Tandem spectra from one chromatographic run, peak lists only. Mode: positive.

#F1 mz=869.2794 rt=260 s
(227.185 100)|(199.189 81)|(205.127 64)|(280.178 61)|(183.158 49)|(136.082 45)|(86.101 44)|(169.141 42)|(729.435 42)|(572.353 41)|(862.513 40)|(448.249 40)|(211.154 37)|(197.137 36)

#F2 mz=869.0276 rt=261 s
(227.184 100)|(280.177 86)|(199.189 76)|(205.127 71)|(136.082 50)|(183.157 50)|(169.141 47)|(862.513 46)|(572.354 45)|(729.435 41)|(86.101 38)|(230.124 37)|(448.248 37)|(211.153 36)

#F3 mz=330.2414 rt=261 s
(149.067 100)|(209.126 51)|(105.039 29)|(125.065 18)|(163.119 10)|(191.114 9)|(181.131 8)|(150.069 8)|(127.118 6)|(95.090 5)|(295.203 5)|(155.112 5)|(210.132 5)|(149.102 4)

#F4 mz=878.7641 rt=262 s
(199.190 100)|(227.186 94)|(86.100 50)|(110.076 26)|(252.121 20)|(205.129 19)|(183.157 18)|(200.193 17)|(228.144 16)|(243.121 15)|(101.077 14)|(339.176 13)|(448.244 12)|(485.258 12)

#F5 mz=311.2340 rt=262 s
(149.067 100)|(105.038 59)|(127.116 17)|(125.102 12)|(107.090 11)|(149.102 11)|(123.086 10)|(105.074 9)|(109.070 9)|(135.123 9)|(147.124 8)|(135.086 8)|(95.089 8)|(151.118 7)

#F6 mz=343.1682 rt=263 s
(105.038 100)|(163.082 93)|(131.089 13)|(149.103 13)|(125.101 10)|(123.087 8)|(137.101 8)|(164.086 8)|(95.053 7)|(106.043 7)|(155.113 7)|(105.075 7)|(107.091 6)|(299.190 6)

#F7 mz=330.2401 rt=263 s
(149.066 100)|(105.038 27)|(209.127 15)|(125.066 6)|(150.069 6)|(181.128 4)|(149.100 4)|(163.120 4)|(127.116 3)|(95.090 3)|(95.054 3)|(106.042 3)|(131.091 3)|(135.122 2)

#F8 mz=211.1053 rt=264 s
(105.038 100)|(149.066 44)|(95.054 11)|(106.042 6)|(77.042 5)|(150.071 4)

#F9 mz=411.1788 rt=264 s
(351.155 100)|(411.179 90)|(149.102 58)|(291.132 55)|(131.091 31)|(409.272 21)|(352.161 20)|(231.110 20)|(107.091 16)|(409.232 15)|(209.127 14)|(95.054 13)|(149.066 11)|(123.086 8)

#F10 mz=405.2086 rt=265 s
(149.103 100)|(405.205 43)|(227.136 34)|(125.101 33)|(131.091 31)|(107.090 24)|(199.106 19)|(123.085 18)|(143.077 18)|(189.119 17)|(217.117 15)|(245.149 15)|(105.039 15)|(217.154 12)

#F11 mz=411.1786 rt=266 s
(351.155 100)|(411.179 97)|(291.132 68)|(149.102 58)|(409.269 44)|(131.091 36)|(107.090 34)|(409.242 32)|(231.107 24)|(217.155 19)|(149.065 19)|(157.094 17)|(105.039 17)|(373.237 16)

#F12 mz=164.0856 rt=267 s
(105.039 100)|(95.053 34)|(77.042 21)|(106.043 8)

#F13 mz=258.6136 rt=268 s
(105.038 100)|(215.031 40)|(163.082 39)|(197.021 27)|(179.009 15)|(106.042 7)|(160.998 7)|(164.085 7)|(95.054 5)|(216.037 3)|(198.023 3)|(77.042 2)

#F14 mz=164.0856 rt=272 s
(105.040 100)|(95.053 31)|(77.043 22)|(106.043 8)|(96.057 2)

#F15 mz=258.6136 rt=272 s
(105.038 100)|(215.032 55)|(197.020 38)|(163.082 33)|(179.009 22)|(106.042 9)|(160.998 9)|(95.053 6)|(216.035 5)|(164.085 5)|(211.036 4)|(77.043 4)|(229.047 3)|(198.025 3)

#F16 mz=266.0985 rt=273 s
(105.038 100)|(150.990 83)|(169.001 47)|(209.034 33)|(253.027 31)|(212.994 18)|(163.083 17)|(130.985 16)|(148.996 15)|(151.993 12)|(191.023 12)|(95.053 11)|(231.005 8)|(235.015 7)

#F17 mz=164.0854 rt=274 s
(105.039 100)|(95.053 31)|(77.043 22)|(106.043 9)|(96.057 2)

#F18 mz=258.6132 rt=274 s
(105.038 100)|(215.031 61)|(197.020 39)|(163.082 37)|(179.009 23)|(160.998 11)|(106.042 9)|(164.086 5)|(95.054 5)|(216.034 4)|(233.042 4)|(198.024 4)|(211.036 4)|(229.048 3)

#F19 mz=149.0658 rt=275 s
(105.040 100)|(95.053 36)|(77.043 18)|(149.066 18)|(106.043 7)|(105.013 3)

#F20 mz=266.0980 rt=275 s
(105.039 100)|(150.990 74)|(169.001 44)|(209.035 33)|(253.025 30)|(130.986 19)|(148.995 18)|(212.991 14)|(215.031 12)|(95.052 12)|(210.036 11)|(194.981 11)|(132.980 10)|(163.080 10)

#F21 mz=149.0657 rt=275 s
(105.040 100)|(95.053 38)|(77.042 20)|(149.067 14)|(106.042 6)

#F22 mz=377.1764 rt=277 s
(258.112 100)|(215.031 67)|(295.097 52)|(197.020 43)|(313.108 27)|(105.038 24)|(179.009 23)|(197.091 22)|(206.097 12)|(209.076 12)|(191.067 11)|(277.086 10)|(160.998 10)|(145.076 8)

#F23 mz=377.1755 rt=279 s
(258.111 100)|(215.031 74)|(295.096 56)|(197.020 44)|(313.107 31)|(105.038 26)|(179.008 23)|(197.090 22)|(206.096 12)|(191.067 12)|(209.076 11)|(160.998 10)|(145.076 10)|(277.085 10)

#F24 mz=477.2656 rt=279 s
(163.082 100)|(239.137 31)|(105.038 21)|(164.085 12)|(117.096 10)|(240.140 4)

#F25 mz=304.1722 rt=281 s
(215.030 100)|(197.019 63)|(287.126 56)|(269.116 55)|(105.038 36)|(179.008 36)|(247.094 29)|(191.067 18)|(231.097 14)|(271.131 14)|(209.077 11)|(229.084 11)|(251.104 11)|(216.035 10)

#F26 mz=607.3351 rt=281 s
(387.219 100)|(369.208 33)|(388.222 21)|(351.196 11)|(370.212 9)|(366.153 9)|(287.126 9)|(607.341 7)|(365.148 6)|(269.114 6)|(261.120 5)|(367.222 4)|(277.226 4)|(133.092 4)

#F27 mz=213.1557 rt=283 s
(105.038 100)|(149.065 55)|(95.053 12)|(106.042 10)|(77.042 10)|(81.074 7)|(150.068 6)|(79.057 4)|(93.074 4)|(91.058 4)|(107.090 3)|(67.058 3)|(95.090 3)|(133.105 3)

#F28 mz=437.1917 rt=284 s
(435.285 100)|(435.249 71)|(437.192 59)|(377.169 47)|(317.143 13)|(175.116 11)|(378.174 11)|(417.273 11)|(157.106 8)|(149.063 7)|(435.175 7)|(213.119 6)|(131.087 6)|(257.120 6)

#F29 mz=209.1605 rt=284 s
(105.038 100)|(149.065 51)|(95.053 12)|(77.042 6)|(106.041 4)|(107.090 2)

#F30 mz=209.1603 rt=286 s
(105.037 100)|(149.065 53)|(95.053 11)|(77.042 6)|(106.040 2)|(169.082 2)

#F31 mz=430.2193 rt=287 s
(149.065 100)|(235.140 40)|(175.118 20)|(105.037 14)|(150.068 9)|(133.107 7)|(113.064 6)|(247.125 6)|(115.043 5)|(236.144 5)|(193.091 5)|(89.062 5)|(131.090 4)|(159.070 4)

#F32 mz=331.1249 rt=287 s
(149.065 100)|(331.126 51)|(105.037 27)|(150.068 9)|(141.096 6)|(97.068 5)|(93.074 4)|(95.089 4)|(123.085 4)|(109.105 4)|(105.074 3)|(197.018 3)|(215.030 3)|(209.031 3)

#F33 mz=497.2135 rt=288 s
(261.118 100)|(259.102 78)|(497.213 20)|(437.191 17)|(377.169 12)|(262.121 12)|(260.105 11)|(175.117 7)|(117.074 7)|(317.146 6)|(438.196 4)|(235.141 3)|(257.123 3)|(133.105 3)

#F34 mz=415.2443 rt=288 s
(125.100 100)|(97.104 64)|(149.064 49)|(415.244 41)|(189.118 36)|(227.135 32)|(107.089 21)|(171.107 20)|(135.086 15)|(83.089 15)|(105.037 14)|(153.097 14)|(261.118 11)|(235.139 11)

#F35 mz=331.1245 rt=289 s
(149.064 100)|(105.037 28)|(331.124 18)|(150.068 11)|(215.028 6)|(123.085 5)|(95.089 4)|(197.019 4)|(177.094 3)|(135.122 3)|(109.104 3)|(133.106 3)|(165.131 2)|(149.101 2)

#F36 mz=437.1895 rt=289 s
(435.175 100)|(228.138 40)|(246.149 39)|(245.145 34)|(125.100 33)|(227.134 32)|(235.140 29)|(377.169 28)|(189.118 27)|(435.248 24)|(97.104 24)|(435.281 23)|(126.103 23)|(175.118 20)

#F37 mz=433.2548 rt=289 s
(245.145 100)|(227.135 86)|(125.100 68)|(189.118 54)|(171.107 35)|(97.104 29)|(246.150 12)|(228.138 12)|(415.244 11)|(107.089 11)|(397.235 9)|(153.096 9)|(83.089 8)|(143.111 6)

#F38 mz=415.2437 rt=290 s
(125.099 100)|(97.104 58)|(149.065 39)|(415.245 36)|(189.117 29)|(171.106 29)|(107.089 29)|(261.117 26)|(215.028 24)|(227.137 22)|(83.089 21)|(105.037 17)|(153.097 14)|(133.107 12)

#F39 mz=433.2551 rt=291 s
(245.146 100)|(227.134 93)|(125.100 68)|(189.118 65)|(97.105 29)|(171.108 28)|(235.138 22)|(83.088 19)|(149.066 19)|(246.149 15)|(107.089 15)|(105.037 13)|(228.139 13)|(175.117 12)

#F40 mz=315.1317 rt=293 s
(149.064 100)|(209.066 97)|(105.037 36)|(253.092 26)|(153.074 19)|(210.069 13)|(150.068 11)|(181.070 9)|(152.067 6)|(254.095 3)|(158.158 2)|(245.078 2)

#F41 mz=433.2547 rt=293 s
(227.134 100)|(125.100 58)|(245.145 52)|(189.117 46)|(171.106 27)|(97.104 23)|(415.244 14)|(228.138 14)|(397.232 10)|(107.089 8)|(83.089 7)|(246.148 7)|(153.095 7)|(126.103 6)

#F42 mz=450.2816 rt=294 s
(227.134 100)|(245.145 65)|(125.100 46)|(189.118 43)|(415.242 31)|(171.106 24)|(397.231 22)|(447.245 14)|(97.105 14)|(228.138 11)|(447.286 9)|(246.148 9)|(163.080 8)|(416.245 7)

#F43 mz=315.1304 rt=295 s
(149.064 100)|(105.037 45)|(150.066 13)|(209.063 5)|(296.266 5)|(106.039 3)|(95.089 3)

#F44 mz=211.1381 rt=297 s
(105.037 100)|(149.064 55)|(95.051 11)|(106.040 7)|(77.041 6)|(150.067 4)

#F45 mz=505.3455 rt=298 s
(505.346 100)|(227.134 6)|(261.115 5)|(267.162 4)|(503.305 3)|(503.277 3)|(245.143 3)|(471.270 2)|(283.162 2)|(181.128 2)|(163.115 2)|(149.064 2)|(262.120 2)|(125.099 1)

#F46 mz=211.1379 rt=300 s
(105.037 100)|(149.063 44)|(95.052 14)|(77.041 8)|(106.041 7)|(91.057 3)|(150.066 3)|(79.057 3)|(81.037 2)|(82.991 2)

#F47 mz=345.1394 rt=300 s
(105.036 100)|(163.080 68)|(179.075 51)|(135.047 34)|(149.063 30)|(345.140 27)|(164.085 12)|(293.218 9)|(180.075 8)|(193.129 8)|(211.137 7)|(106.037 6)|(275.146 5)|(285.105 5)

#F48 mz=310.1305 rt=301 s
(166.960 100)|(116.020 29)|(118.036 20)|(100.024 15)|(71.016 12)|(105.036 10)|(184.970 9)|(205.128 8)|(165.095 8)|(215.027 7)|(149.063 4)|(95.090 4)|(168.958 4)|(167.964 4)

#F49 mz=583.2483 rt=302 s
(583.249 100)|(523.227 69)|(463.203 35)|(201.132 25)|(403.183 21)|(524.230 20)|(143.089 18)|(343.158 13)|(464.208 9)|(283.138 6)|(159.121 6)|(581.374 6)|(202.137 5)|(261.155 5)

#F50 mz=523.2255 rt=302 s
(523.226 100)|(463.203 86)|(403.181 41)|(117.072 25)|(201.131 24)|(464.209 21)|(521.319 20)|(343.159 19)|(283.135 14)|(143.088 14)|(520.307 11)|(157.105 8)|(295.092 8)|(261.120 8)

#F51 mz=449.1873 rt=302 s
(449.188 100)|(333.102 15)|(227.135 5)|(447.280 4)|(259.159 4)|(241.147 4)|(447.246 3)|(105.036 3)|(125.099 3)|(189.118 3)|(334.105 3)|(203.134 2)|(149.061 2)|(171.105 2)

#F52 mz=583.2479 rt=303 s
(583.248 100)|(523.226 72)|(463.204 40)|(201.132 28)|(403.180 22)|(143.089 22)|(524.228 20)|(343.159 15)|(464.205 10)|(159.120 8)|(283.138 7)|(581.376 7)|(404.184 6)|(183.120 6)

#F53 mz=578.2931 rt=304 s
(337.112 100)|(261.116 54)|(201.132 45)|(143.089 35)|(338.115 28)|(523.225 20)|(365.144 16)|(159.120 16)|(463.204 14)|(95.052 12)|(183.121 12)|(261.153 11)|(575.326 11)|(262.118 10)

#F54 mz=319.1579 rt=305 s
(319.158 100)|(197.119 18)|(105.037 9)|(274.225 6)|(215.026 6)|(149.063 6)|(95.051 3)|(106.040 3)|(198.119 3)|(98.979 3)|(151.070 3)|(163.080 2)|(189.052 2)|(119.078 2)

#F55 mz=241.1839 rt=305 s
(105.036 100)|(163.079 21)|(106.039 10)|(95.051 9)|(77.040 4)|(164.083 3)|(123.046 3)

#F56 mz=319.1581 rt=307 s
(319.157 100)|(197.119 17)|(105.038 10)|(215.026 8)|(150.067 8)|(197.017 7)|(149.063 5)|(151.065 5)|(95.088 5)|(149.100 3)|(135.085 3)|(120.087 2)|(93.073 2)|(139.072 2)

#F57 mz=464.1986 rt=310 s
(149.062 100)|(149.025 29)|(105.036 14)|(215.026 14)|(150.065 10)|(421.199 7)|(197.013 5)|(193.090 5)|(323.089 5)|(313.107 4)|(461.298 4)|(163.078 4)|(461.268 4)|(179.007 3)

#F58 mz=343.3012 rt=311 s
(240.237 100)|(241.240 17)|(105.036 11)|(163.079 10)|(183.178 6)

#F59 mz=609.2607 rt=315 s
(609.259 100)|(549.237 65)|(489.215 29)|(227.146 21)|(550.243 15)|(143.087 13)|(429.194 12)|(369.173 9)|(309.152 7)|(490.218 7)|(607.319 5)|(551.244 5)|(607.352 5)|(228.152 4)

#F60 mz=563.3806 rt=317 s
(563.382 100)|(561.346 7)|(261.112 3)|(227.133 2)|(201.131 2)|(353.104 2)|(143.088 2)|(125.098 1)|(189.116 1)|(323.084 1)|(353.197 1)|(295.092 1)|(560.336 1)|(353.174 1)

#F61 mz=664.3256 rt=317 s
(227.147 100)|(609.259 63)|(169.103 48)|(287.168 47)|(549.241 35)|(337.109 29)|(185.136 28)|(353.196 23)|(209.135 21)|(347.190 20)|(95.051 20)|(489.215 20)|(353.103 19)|(228.149 17)

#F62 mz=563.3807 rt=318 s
(563.382 100)|(561.346 6)|(227.130 4)|(261.112 4)|(323.187 3)|(189.115 2)|(415.239 2)|(125.099 2)|(201.129 2)|(171.103 1)|(341.099 1)|(245.141 1)|(373.191 1)|(447.275 1)

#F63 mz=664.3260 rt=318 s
(227.147 100)|(609.258 58)|(169.104 50)|(287.168 44)|(549.238 34)|(489.214 16)|(228.151 15)|(185.135 14)|(209.135 14)|(337.111 14)|(95.050 14)|(429.193 14)|(143.088 13)|(347.190 12)

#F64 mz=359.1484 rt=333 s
(163.077 100)|(105.035 85)|(359.148 58)|(149.060 20)|(164.081 16)|(106.039 10)|(125.100 9)|(105.068 8)|(247.122 8)|(265.135 7)|(121.104 7)|(133.066 7)|(131.002 6)|(167.021 6)

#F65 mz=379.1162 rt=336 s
(379.115 100)|(149.060 23)|(215.129 21)|(105.034 17)|(120.082 10)|(377.195 4)|(377.229 4)|(215.025 4)|(197.015 3)|(197.117 3)|(166.086 3)|(125.098 3)|(121.085 2)|(79.058 2)

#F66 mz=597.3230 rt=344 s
(597.322 100)|(409.219 20)|(595.343 14)|(437.213 9)|(227.128 8)|(211.093 5)|(125.097 5)|(410.221 5)|(387.236 5)|(171.102 4)|(189.112 4)|(438.218 3)|(261.108 2)|(183.100 2)

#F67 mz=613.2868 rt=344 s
(425.181 100)|(613.287 96)|(611.299 53)|(453.179 45)|(227.127 44)|(301.097 29)|(263.077 28)|(553.262 18)|(261.110 17)|(443.195 17)|(426.192 17)|(454.180 14)|(189.112 13)|(245.069 12)

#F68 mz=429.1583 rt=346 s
(133.064 100)|(382.331 22)|(119.086 21)|(135.080 20)|(105.034 9)|(427.263 7)|(364.319 7)|(134.069 6)|(383.328 6)|(107.085 5)|(125.095 5)|(163.074 4)|(410.326 4)|(151.075 4)

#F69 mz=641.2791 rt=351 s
(641.280 100)|(453.177 76)|(227.126 57)|(471.185 37)|(454.179 23)|(263.080 22)|(337.102 14)|(301.094 10)|(415.162 10)|(245.070 9)|(228.128 8)|(324.137 8)|(472.186 8)|(639.337 7)

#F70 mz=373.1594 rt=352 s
(268.262 100)|(121.028 31)|(373.158 28)|(179.069 24)|(105.033 22)|(120.080 20)|(149.058 19)|(269.264 18)|(163.074 18)|(371.273 8)|(95.083 6)|(215.020 6)|(111.082 5)|(125.095 4)

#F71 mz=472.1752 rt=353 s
(261.108 100)|(233.074 31)|(159.044 20)|(149.060 18)|(105.034 17)|(232.092 14)|(133.100 13)|(163.075 10)|(211.087 10)|(145.099 9)|(234.078 9)|(241.102 9)|(131.084 8)|(98.976 8)

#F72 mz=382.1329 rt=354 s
(382.131 100)|(215.023 84)|(105.033 80)|(195.006 56)|(133.098 43)|(176.994 39)|(247.084 37)|(180.989 35)|(123.079 34)|(109.100 33)|(243.091 32)|(380.243 30)|(125.061 30)

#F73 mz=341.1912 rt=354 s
(105.033 100)|(163.074 87)|(341.192 65)|(285.128 7)|(269.135 7)|(164.077 6)|(106.037 6)|(133.099 5)|(149.059 5)|(215.027 5)|(107.089 4)|(141.093 4)|(259.169 4)|(97.066 4)

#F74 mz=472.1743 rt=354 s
(261.107 100)|(233.077 39)|(184.071 26)|(163.076 17)|(105.033 16)|(262.110 14)|(109.102 13)|(185.077 12)|(149.059 11)|(93.070 8)|(369.191 8)|(469.311 8)|(95.049 7)|(241.097 7)

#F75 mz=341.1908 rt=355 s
(105.033 100)|(163.074 77)|(341.191 72)|(285.129 12)|(149.060 8)|(105.068 7)|(135.118 6)|(269.135 6)|(161.057 6)|(147.116 6)|(217.075 5)|(137.097 5)|(107.084 5)|(164.075 4)

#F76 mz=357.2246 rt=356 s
(163.074 100)|(121.028 78)|(105.033 71)|(179.069 66)|(161.059 15)|(111.079 10)|(149.059 7)|(83.087 7)|(122.030 6)|(157.086 6)|(355.276 6)|(95.085 5)|(106.035 4)|(121.100 4)

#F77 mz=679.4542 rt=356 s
(679.454 100)|(365.133 18)|(337.101 8)|(363.116 5)|(366.136 3)|(199.147 2)|(367.204 2)|(338.104 2)|(335.219 2)|(677.439 2)|(367.151 1)|(259.166 1)|(365.230 1)|(341.190 1)

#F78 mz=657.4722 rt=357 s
(117.092 100)|(175.132 52)|(369.194 30)|(341.130 30)|(227.124 26)|(341.190 23)|(115.075 19)|(342.131 17)|(233.172 17)|(359.136 13)|(213.970 13)|(351.182 11)|(109.102 10)|(163.072 10)

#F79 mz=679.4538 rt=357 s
(679.455 100)|(365.133 13)|(337.102 7)|(367.205 3)|(366.139 3)|(338.105 2)|(365.228 2)|(363.120 2)|(677.429 2)|(335.219 1)|(677.382 1)|(199.146 1)|(259.167 1)|(368.206 1)

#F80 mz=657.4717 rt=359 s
(619.220 100)|(338.105 87)|(339.108 77)|(337.102 70)|(227.126 65)|(469.045 49)|(340.109 47)|(469.239 40)|(189.111 34)|(415.229 30)|(397.220 29)|(620.223 24)|(117.090 23)|(639.333 21)

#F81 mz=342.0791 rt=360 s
(105.033 100)|(149.058 67)|(150.983 20)|(283.023 20)|(238.998 20)|(212.982 19)|(195.008 12)|(168.993 11)|(106.036 7)|(230.992 7)|(150.062 7)|(163.074 5)|(265.012 5)|(95.049 5)

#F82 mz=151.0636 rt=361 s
(105.035 100)|(95.049 33)|(77.039 26)|(149.059 19)|(106.037 16)|(96.052 4)|(78.042 3)

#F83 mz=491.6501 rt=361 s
(334.093 100)|(149.059 64)|(105.033 41)|(475.101 30)|(371.076 13)|(335.096 13)|(215.021 11)|(285.061 10)|(389.086 9)|(184.072 9)|(476.105 8)|(197.010 7)|(150.062 7)|(267.051 6)

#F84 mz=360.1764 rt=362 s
(149.058 100)|(105.032 25)|(201.146 21)|(150.062 10)|(343.245 9)|(127.110 7)|(217.142 7)|(121.027 5)|(97.102 5)|(145.122 4)|(163.075 3)|(125.095 3)|(202.151 3)|(109.099 3)

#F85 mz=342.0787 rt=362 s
(105.033 100)|(149.058 66)|(238.998 22)|(283.023 22)|(150.982 22)|(212.983 19)|(195.008 11)|(168.993 8)|(106.036 8)|(230.992 7)|(150.062 6)|(95.049 5)|(176.998 5)|(77.039 5)

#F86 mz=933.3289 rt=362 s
(619.217 100)|(620.220 35)|(637.226 11)|(621.218 11)|(469.042 9)|(638.230 4)|(622.219 2)

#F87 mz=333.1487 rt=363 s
(149.058 100)|(105.033 30)|(150.062 11)|(215.021 4)|(197.010 3)|(106.036 2)

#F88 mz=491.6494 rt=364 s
(334.092 100)|(149.058 62)|(105.033 40)|(475.100 30)|(335.095 12)|(371.075 12)|(215.020 12)|(285.061 10)|(389.086 9)|(476.103 8)|(197.010 8)|(150.062 7)|(267.051 6)|(345.060 4)

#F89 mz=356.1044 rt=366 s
(149.058 100)|(105.033 52)|(215.019 11)|(197.011 7)|(179.001 5)|(150.062 4)|(285.060 3)|(311.077 3)|(163.075 3)|(106.035 3)|(267.049 2)

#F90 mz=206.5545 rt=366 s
(105.033 100)|(197.009 52)|(179.000 39)|(95.048 23)|(160.988 16)|(150.982 14)|(168.990 12)|(77.040 9)|(117.000 6)|(106.039 5)|(151.984 4)|(180.004 4)|(198.012 4)|(91.054 3)

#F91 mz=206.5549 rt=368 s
(105.033 100)|(197.009 78)|(179.000 46)|(95.048 26)|(150.982 25)|(160.989 23)|(77.039 16)|(106.036 12)|(132.971 5)|(116.999 4)|(168.991 4)|(56.965 3)|(199.039 3)

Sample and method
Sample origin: Homo sapiens
Mass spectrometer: maXis
Study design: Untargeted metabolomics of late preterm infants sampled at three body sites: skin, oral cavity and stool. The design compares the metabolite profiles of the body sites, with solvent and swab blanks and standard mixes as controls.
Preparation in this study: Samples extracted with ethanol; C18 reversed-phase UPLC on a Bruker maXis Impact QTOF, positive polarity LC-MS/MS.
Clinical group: healthy late preterm infant
Material: oral cavity swab
Method: C18 RP-UPLC maXis Impact positive mode
